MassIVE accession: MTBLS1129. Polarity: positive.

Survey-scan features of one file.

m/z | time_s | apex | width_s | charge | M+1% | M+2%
162.102 | 635 | 4.9e3 | 72 | - | - | -
793.557 | 636 | 3.6e4 | 2 | - | - | -
261.130 | 636 | 3.6e4 | 3 | - | - | -
305.158 | 636 | 3.4e4 | 2 | - | - | -
666.484 | 636 | 1.4e4 | 1 | - | - | -
309.087 | 636 | 1.2e4 | 2 | - | - | -
901.565 | 636 | 9.0e3 | 1 | - | - | -
708.492 | 636 | 5.1e3 | 1 | - | - | -
826.560 | 636 | 3.4e4 | 1 | - | - | -
757.543 | 636 | 3.4e4 | 2 | - | - | -
723.495 | 636 | 3.2e4 | 1 | - | - | -
764.546 | 636 | 2.9e4 | 2 | 1 | 46 | -
728.523 | 636 | 2.4e4 | 2 | - | - | -
816.578 | 636 | 2.0e4 | 1 | - | - | -
828.554 | 636 | 1.8e4 | 2 | - | - | -
721.476 | 636 | 1.6e4 | 2 | - | - | -
818.589 | 636 | 1.3e4 | 2 | - | - | -
896.543 | 636 | 1.1e4 | 2 | - | - | -
858.588 | 636 | 9.5e3 | 2 | - | - | -
860.613 | 636 | 6.3e3 | 2 | - | - | -
884.597 | 636 | 5.3e3 | 1 | - | - | -
742.549 | 636 | 5.0e4 | 2 | - | - | -
344.873 | 636 | 4.7e4 | 1 | - | - | -
778.551 | 636 | 4.6e4 | 1 | 2 | 51 | -
836.608 | 636 | 3.9e4 | 2 | 1 | 36 | 28
844.536 | 636 | 3.9e4 | 2 | 1 | 36 | -
232.927 | 636 | 3.8e4 | 1 | - | - | -
791.560 | 636 | 3.7e4 | 2 | - | - | -
786.881 | 636 | 3.6e4 | 1 | - | - | -
474.833 | 636 | 3.3e4 | 1 | - | - | -
198.939 | 636 | 3.0e4 | 2 | - | - | -
751.049 | 636 | 2.4e4 | 1 | - | - | -
842.518 | 636 | 2.3e4 | 2 | 1 | 50 | -
793.067 | 636 | 2.1e4 | 1 | 1 | 57 | -
772.059 | 636 | 2.0e4 | 1 | 1 | 35 | -
494.810 | 636 | 1.9e4 | 1 | - | - | -
385.900 | 636 | 1.8e4 | 1 | - | - | -
830.559 | 636 | 1.6e4 | 2 | - | - | -
870.548 | 636 | 1.6e4 | 2 | - | - | -
749.522 | 636 | 1.6e4 | 3 | - | - | -
689.557 | 636 | 1.5e4 | 2 | 1 | 55 | -
764.053 | 636 | 1.4e4 | 1 | 1 | 67 | 63
257.939 | 636 | 1.4e4 | 2 | - | - | -
759.059 | 636 | 1.3e4 | 2 | - | - | -
771.043 | 636 | 1.3e4 | 2 | - | - | -
477.755 | 636 | 1.3e4 | 2 | 1 | 51 | -
785.067 | 636 | 1.3e4 | 1 | 1 | 73 | -
750.040 | 636 | 1.2e4 | 1 | - | - | -
456.757 | 636 | 1.2e4 | 2 | - | - | -
784.064 | 636 | 1.1e4 | 1 | - | - | -
806.084 | 636 | 1.0e4 | 2 | 1 | 60 | -
216.950 | 636 | 9.7e3 | 2 | - | - | -
346.256 | 636 | 9.0e3 | 2 | - | - | -
778.057 | 636 | 8.5e3 | 1 | - | - | -
829.534 | 636 | 7.9e3 | 1 | - | - | -
776.044 | 636 | 7.8e3 | 2 | - | - | -
805.077 | 636 | 7.5e3 | 1 | - | - | -
747.482 | 636 | 6.8e3 | 1 | - | - | -
529.728 | 636 | 6.5e3 | 2 | - | - | -
781.058 | 636 | 6.3e3 | 2 | - | - | -
802.514 | 636 | 5.9e3 | 2 | - | - | -
319.194 | 636 | 4.9e4 | 2 | 1 | 20 | -
706.538 | 636 | 4.6e4 | 2 | 1 | 40 | -
763.602 | 636 | 4.2e4 | 2 | - | - | -
735.582 | 636 | 4.1e4 | 2 | 1 | 24 | -
700.525 | 636 | 3.9e4 | 2 | 1 | 47 | -
716.517 | 636 | 3.3e4 | 2 | - | - | -
577.516 | 636 | 3.3e4 | 3 | 1 | 33 | -
385.755 | 636 | 3.1e4 | 2 | 2 | 53 | -
464.747 | 636 | 3.1e4 | 2 | 2 | 50 | -
776.551 | 636 | 3.1e4 | 2 | - | - | -
378.761 | 636 | 2.8e4 | 2 | 1 | 20 | -
321.210 | 636 | 2.8e4 | 2 | 1 | 19 | -
575.505 | 636 | 2.7e4 | 3 | 1 | 38 | -
702.542 | 636 | 2.7e4 | 2 | - | - | -
424.777 | 636 | 2.6e4 | 2 | 2 | 53 | -
771.610 | 636 | 2.5e4 | 2 | - | - | -
395.758 | 636 | 2.5e4 | 2 | 2 | 39 | -
362.245 | 636 | 2.4e4 | 2 | - | - | -
463.742 | 636 | 2.3e4 | 2 | - | - | -
601.519 | 636 | 2.3e4 | 2 | 1 | 35 | -
502.322 | 636 | 2.2e4 | 2 | 1 | 27 | -
717.586 | 636 | 2.2e4 | 2 | - | - | -
404.783 | 636 | 2.1e4 | 2 | 2 | 51 | -
731.604 | 636 | 2.0e4 | 2 | - | - | -
405.787 | 636 | 1.9e4 | 2 | 2 | 43 | -
364.258 | 636 | 1.8e4 | 2 | - | - | -
426.318 | 636 | 1.8e4 | 2 | 2 | 50 | -
464.349 | 636 | 1.7e4 | 2 | - | - | -
792.059 | 636 | 1.7e4 | 1 | - | - | -
386.759 | 636 | 1.6e4 | 2 | 2 | 48 | -
743.528 | 636 | 1.6e4 | 2 | - | - | -
381.740 | 636 | 1.5e4 | 3 | 2 | 59 | -
361.273 | 636 | 1.3e4 | 2 | - | - | -
394.750 | 636 | 1.3e4 | 2 | 2 | 50 | -
410.760 | 636 | 1.2e4 | 1 | - | - | -
339.221 | 636 | 1.2e4 | 2 | - | - | -
369.738 | 636 | 1.2e4 | 2 | - | - | -
490.810 | 636 | 1.1e4 | 2 | - | - | -
797.622 | 636 | 1.1e4 | 1 | - | - | -
331.843 | 636 | 1.1e4 | 2 | - | - | -
380.269 | 636 | 1.0e4 | 2 | - | - | -
382.748 | 636 | 1.0e4 | 2 | 2 | 48 | -
336.221 | 636 | 1.0e4 | 1 | - | - | -
585.527 | 636 | 1.0e4 | 2 | - | - | -
385.277 | 636 | 9.8e3 | 2 | - | - | -
223.990 | 636 | 8.7e3 | 2 | - | - | -
476.307 | 636 | 8.6e3 | 3 | - | - | -
473.739 | 636 | 8.3e3 | 2 | - | - | -
611.535 | 636 | 8.3e3 | 2 | - | - | -
763.045 | 636 | 8.0e3 | 1 | - | - | -
868.533 | 636 | 7.6e3 | 2 | - | - | -
360.222 | 636 | 7.6e3 | 2 | - | - | -
384.782 | 636 | 7.1e3 | 2 | - | - | -
625.512 | 636 | 7.1e3 | 3 | - | - | -
199.951 | 636 | 6.8e3 | 2 | - | - | -
492.347 | 636 | 6.4e3 | 2 | - | - | -
583.507 | 636 | 6.0e3 | 2 | - | - | -
801.679 | 636 | 5.8e3 | 1 | - | - | -
599.500 | 636 | 5.7e3 | 3 | - | - | -
450.736 | 636 | 5.2e3 | 2 | - | - | -
411.770 | 637 | 4.7e4 | 2 | 2 | 50 | -
627.533 | 637 | 2.6e4 | 3 | 1 | 43 | -
407.755 | 637 | 2.5e4 | 2 | 2 | 43 | -
362.236 | 637 | 2.2e4 | 3 | - | - | -
100.956 | 637 | 1.7e4 | 4 | - | - | -
248.900 | 637 | 1.7e4 | 2 | - | - | -
343.287 | 637 | 1.7e4 | 2 | 2 | 44 | -
347.817 | 637 | 1.5e4 | 8 | - | - | -
242.913 | 637 | 1.3e4 | 4 | - | - | -
377.738 | 637 | 1.1e4 | 2 | - | - | -
401.284 | 637 | 1.0e4 | 2 | - | - | -
421.225 | 637 | 9.6e3 | 2 | - | - | -
370.748 | 637 | 9.1e3 | 2 | - | - | -
800.624 | 637 | 9.0e3 | 2 | - | - | -
471.720 | 637 | 8.9e3 | 2 | - | - | -
629.544 | 637 | 8.1e3 | 3 | - | - | -
391.279 | 637 | 7.7e3 | 2 | - | - | -
370.245 | 637 | 7.6e3 | 3 | - | - | -
548.409 | 637 | 7.5e3 | 2 | - | - | -
860.499 | 637 | 6.8e3 | 2 | - | - | -
360.848 | 637 | 6.8e3 | 3 | - | - | -
526.298 | 637 | 6.7e3 | 3 | - | - | -
549.487 | 637 | 5.5e3 | 2 | - | - | -
247.891 | 637 | 2.6e4 | 7 | - | - | -
287.888 | 637 | 2.4e4 | 3 | - | - | -
605.552 | 637 | 1.9e4 | 3 | 1 | 43 | -
335.167 | 637 | 1.6e4 | 3 | - | - | -
143.981 | 637 | 1.3e4 | 2 | - | - | -
299.890 | 637 | 1.1e4 | 3 | - | - | -
142.984 | 637 | 9.5e3 | 2 | - | - | -
420.764 | 637 | 8.2e3 | 3 | - | - | -
473.235 | 637 | 7.9e3 | 2 | - | - | -
98.962 | 637 | 3.9e4 | 4 | - | - | -
165.986 | 637 | 3.4e4 | 4 | - | - | -
288.920 | 637 | 1.2e4 | 10 | - | - | -
408.256 | 637 | 1.1e4 | 3 | - | - | -
167.985 | 637 | 9.2e3 | 3 | - | - | -
327.199 | 637 | 5.3e3 | 3 | - | - | -
163.989 | 638 | 2.9e4 | 3 | - | - | -
124.956 | 638 | 1.9e4 | 4 | - | - | -
369.349 | 638 | 1.7e4 | 4 | 1 | 27 | -
941.390 | 638 | 1.0e4 | 1 | - | - | -
971.422 | 638 | 9.6e3 | 2 | - | - | -
261.888 | 638 | 9.5e3 | 4 | - | - | -
969.415 | 638 | 9.2e3 | 1 | - | - | -
955.429 | 638 | 9.0e3 | 1 | - | - | -
944.405 | 638 | 8.3e3 | 2 | - | - | -
954.428 | 638 | 6.1e3 | 1 | - | - | -
979.436 | 638 | 6.1e3 | 2 | - | - | -
108.962 | 638 | 5.8e3 | 6 | - | - | -
241.884 | 638 | 3.4e4 | 2 | - | - | -
225.911 | 638 | 2.1e4 | 3 | 1 | 21 | -
126.970 | 638 | 1.3e4 | 3 | - | - | -
129.953 | 638 | 8.3e3 | 37 | - | - | -
303.884 | 638 | 8.3e3 | 8 | - | - | -
254.915 | 638 | 7.7e3 | 3 | - | - | -
238.943 | 638 | 7.7e3 | 3 | - | - | -
176.952 | 638 | 6.7e3 | 1 | - | - | -
155.973 | 638 | 6.0e3 | 3 | - | - | -
277.856 | 638 | 5.4e3 | 3 | - | - | -
946.401 | 638 | 5.3e3 | 1 | - | - | -
131.930 | 638 | 3.5e4 | 3 | - | - | -
174.954 | 638 | 2.7e4 | 3 | - | - | -
90.507 | 638 | 2.4e4 | 6 | - | - | -
247.167 | 638 | 1.8e4 | 5 | - | - | -
133.927 | 638 | 1.3e4 | 3 | - | - | -
99.513 | 638 | 9.2e3 | 6 | - | - | -
259.895 | 638 | 7.6e3 | 5 | - | - | -
238.940 | 638 | 7.6e3 | 3 | - | - | -
231.904 | 638 | 7.4e3 | 5 | - | - | -
197.916 | 638 | 6.6e3 | 3 | - | - | -
156.986 | 638 | 6.5e3 | 5 | - | - | -
266.935 | 638 | 5.2e3 | 3 | - | - | -
201.975 | 638 | 4.8e3 | 5 | - | - | -
142.976 | 639 | 3.9e4 | 10 | - | - | -
258.887 | 639 | 1.7e4 | 23 | - | - | -
184.002 | 639 | 1.4e4 | 13 | - | - | -
278.891 | 639 | 9.8e3 | 6 | - | - | -
165.113 | 639 | 8.7e3 | 4 | - | - | -
149.082 | 639 | 6.1e3 | 6 | - | - | -
117.959 | 639 | 5.0e3 | 8 | - | - | -
68.994 | 639 | 1.3e4 | 7 | - | - | -
125.082 | 639 | 1.2e4 | 6 | - | - | -
98.513 | 639 | 1.0e4 | 19 | - | - | -
91.505 | 639 | 9.5e3 | 6 | - | - | -
163.098 | 639 | 9.2e3 | 8 | - | - | -
186.955 | 639 | 8.3e3 | 8 | - | - | -
223.990 | 639 | 4.7e3 | 7 | - | - | -
111.983 | 639 | 2.1e4 | 19 | - | - | -
127.967 | 639 | 7.5e3 | 6 | - | - | -
149.956 | 640 | 6.5e3 | 7 | - | - | -
136.463 | 640 | 5.3e3 | 7 | - | - | -
89.507 | 640 | 5.0e4 | 14 | - | - | -
247.894 | 640 | 1.8e4 | 2 | - | - | -
118.065 | 640 | 1.3e4 | 11 | 1 | 11 | -
82.014 | 640 | 6.7e3 | 17 | - | - | -
169.977 | 640 | 4.0e4 | 23 | - | - | -
276.895 | 640 | 1.1e4 | 17 | - | - | -
112.956 | 641 | 2.0e4 | 14 | - | - | -
123.040 | 641 | 1.6e4 | 15 | - | - | -
275.888 | 641 | 1.5e4 | 4 | - | - | -
90.008 | 641 | 4.9e3 | 4 | - | - | -
81.521 | 641 | 2.6e4 | 9 | - | - | -
297.875 | 641 | 8.5e3 | 11 | - | - | -
189.961 | 641 | 4.8e3 | 6 | - | - | -
219.899 | 641 | 2.8e4 | 10 | - | - | -
61.008 | 641 | 8.3e3 | 9 | - | - | -
126.102 | 641 | 4.7e3 | 7 | - | - | -
392.815 | 642 | 1.2e4 | 7 | - | - | -
272.933 | 642 | 7.3e3 | 5 | - | - | -
244.946 | 642 | 5.6e3 | 12 | - | - | -
237.907 | 642 | 6.6e3 | 6 | - | - | -
231.907 | 642 | 5.6e3 | 5 | - | - | -
272.936 | 642 | 7.5e3 | 5 | - | - | -
260.925 | 642 | 2.3e4 | 9 | - | - | -
176.971 | 642 | 7.4e3 | 17 | - | - | -
191.941 | 642 | 5.4e3 | 21 | - | - | -
154.005 | 642 | 5.2e3 | 16 | - | - | -
236.939 | 643 | 1.0e4 | 12 | - | - | -
148.976 | 643 | 6.3e3 | 17 | - | - | -
167.013 | 643 | 2.3e4 | 17 | - | - | -
156.041 | 643 | 6.6e3 | 9 | - | - | -
171.992 | 644 | 1.4e4 | 22 | - | - | -
208.944 | 645 | 2.7e4 | 16 | 1 | 13 | -
185.114 | 645 | 5.4e3 | 20 | - | - | -
302.926 | 647 | 6.6e3 | 21 | - | - | -
218.974 | 648 | 1.2e4 | 5 | - | - | -
115.978 | 649 | 5.0e3 | 43 | - | - | -
177.952 | 650 | 1.0e4 | 8 | - | - | -
261.898 | 651 | 5.4e3 | 22 | - | - | -
218.974 | 651 | 1.2e4 | 24 | - | - | -
155.991 | 652 | 4.8e3 | 9 | - | - | -
234.946 | 653 | 5.7e3 | 3 | - | - | -
318.898 | 654 | 8.1e3 | 25 | - | - | -
273.951 | 655 | 7.5e3 | 17 | - | - | -
114.074 | 655 | 1.1e4 | 22 | - | - | -
219.896 | 655 | 7.1e3 | 3 | - | - | -
334.870 | 656 | 5.7e3 | 25 | - | - | -
259.895 | 656 | 8.5e3 | 21 | - | - | -
307.904 | 657 | 5.2e3 | 61 | - | - | -
219.899 | 657 | 6.5e3 | 6 | - | - | -
323.877 | 658 | 4.8e3 | 36 | - | - | -
88.953 | 660 | 2.1e4 | 1 | - | - | -
198.941 | 660 | 1.4e4 | 2 | - | - | -
77.039 | 660 | 1.1e4 | 2 | - | - | -
100.112 | 660 | 8.4e3 | 3 | - | - | -
88.022 | 660 | 8.4e3 | 1 | - | - | -
131.085 | 660 | 6.9e3 | 2 | - | - | -
280.097 | 660 | 6.0e3 | 1 | - | - | -
229.144 | 660 | 4.8e3 | 4 | - | - | -
182.985 | 660 | 4.5e4 | 28 | - | - | -
287.888 | 660 | 1.9e4 | 26 | - | - | -
200.995 | 661 | 1.2e4 | 37 | - | - | -
111.969 | 661 | 1.0e4 | 24 | - | - | -
234.949 | 664 | 5.5e3 | 5 | - | - | -
234.946 | 665 | 5.9e3 | 9 | - | - | -
142.080 | 665 | 7.6e3 | 24 | - | - | -
305.897 | 668 | 5.2e3 | 8 | - | - | -
236.936 | 681 | 6.5e3 | 2 | - | - | -
236.939 | 683 | 7.1e3 | 3 | - | - | -
298.042 | 683 | 6.6e3 | 25 | - | - | -
273.951 | 684 | 1.2e4 | 44 | - | - | -
236.939 | 688 | 6.4e3 | 3 | - | - | -
215.923 | 690 | 3.4e4 | 2 | - | - | -
88.953 | 690 | 2.5e4 | 2 | - | - | -
77.038 | 690 | 1.6e4 | 1 | - | - | -
88.022 | 690 | 1.1e4 | 1 | - | - | -
350.836 | 690 | 9.4e3 | 1 | - | - | -
100.111 | 690 | 8.4e3 | 2 | - | - | -
280.097 | 690 | 8.1e3 | 2 | - | - | -
368.846 | 690 | 5.1e3 | 2 | - | - | -
271.916 | 690 | 1.1e4 | 24 | - | - | -
236.939 | 696 | 6.0e3 | 4 | - | - | -
273.955 | 702 | 1.1e4 | 3 | - | - | -
232.930 | 703 | 5.0e3 | 2 | - | - | -
236.939 | 704 | 6.0e3 | 8 | - | - | -
273.955 | 711 | 1.2e4 | 11 | - | - | -
257.975 | 715 | 4.9e3 | 2 | - | - | -
298.040 | 718 | 8.1e3 | 7 | - | - | -
